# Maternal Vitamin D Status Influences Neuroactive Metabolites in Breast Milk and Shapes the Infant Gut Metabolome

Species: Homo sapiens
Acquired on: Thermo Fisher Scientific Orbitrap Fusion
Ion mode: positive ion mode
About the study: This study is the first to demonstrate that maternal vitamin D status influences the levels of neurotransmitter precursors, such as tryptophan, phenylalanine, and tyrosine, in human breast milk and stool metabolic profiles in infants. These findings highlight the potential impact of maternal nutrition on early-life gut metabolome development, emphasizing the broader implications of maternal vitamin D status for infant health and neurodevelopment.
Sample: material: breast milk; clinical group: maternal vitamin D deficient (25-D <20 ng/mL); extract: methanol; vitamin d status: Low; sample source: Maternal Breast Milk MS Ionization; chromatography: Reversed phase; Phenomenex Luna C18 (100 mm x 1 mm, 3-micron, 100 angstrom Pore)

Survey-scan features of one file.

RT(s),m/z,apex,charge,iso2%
1888,112.018,9.9e4,-,-
1888,100.510,3.7e4,-,-
1888,132.102,1.6e4,-,-
1888,338.342,9.3e4,-,-
1888,603.492,6.0e4,-,-
1888,604.486,3.9e4,-,-
1888,615.465,3.7e4,-,-
1888,550.628,3.1e4,-,-
1888,543.408,3.1e4,1,-
1888,617.480,3.1e4,-,-
1888,537.535,2.4e4,-,-
1888,621.433,2.1e4,1,-
1888,595.405,1.8e4,-,-
1888,605.426,1.4e4,-,-
1888,507.403,1.4e4,1,-
1888,641.571,1.3e4,1,-
1888,573.454,1.2e4,-,-
1891,146.980,9.6e4,-,-
1893,165.991,4.3e4,1,-
1893,547.439,2.5e4,-,-
1893,503.431,1.5e4,-,-
1893,426.358,1.3e4,1,-
1893,112.018,7.7e4,-,-
1893,115.964,2.3e4,-,-
1894,146.980,1.1e5,-,-
1897,139.988,1.1e5,-,-
1897,112.018,6.4e4,-,-
1898,141.983,5.5e4,-,-
1900,115.964,2.2e4,-,-
1900,380.237,1.2e4,-,-
1901,146.980,1.0e5,-,-
1901,564.470,1.0e5,-,-
1901,643.587,7.4e4,-,-
1901,149.931,6.1e4,-,-
1901,543.408,3.6e4,1,-
1901,617.481,3.5e4,-,-
1901,615.465,3.5e4,1,-
1901,550.628,3.4e4,-,-
1901,547.439,3.1e4,1,-
1901,537.535,3.0e4,-,-
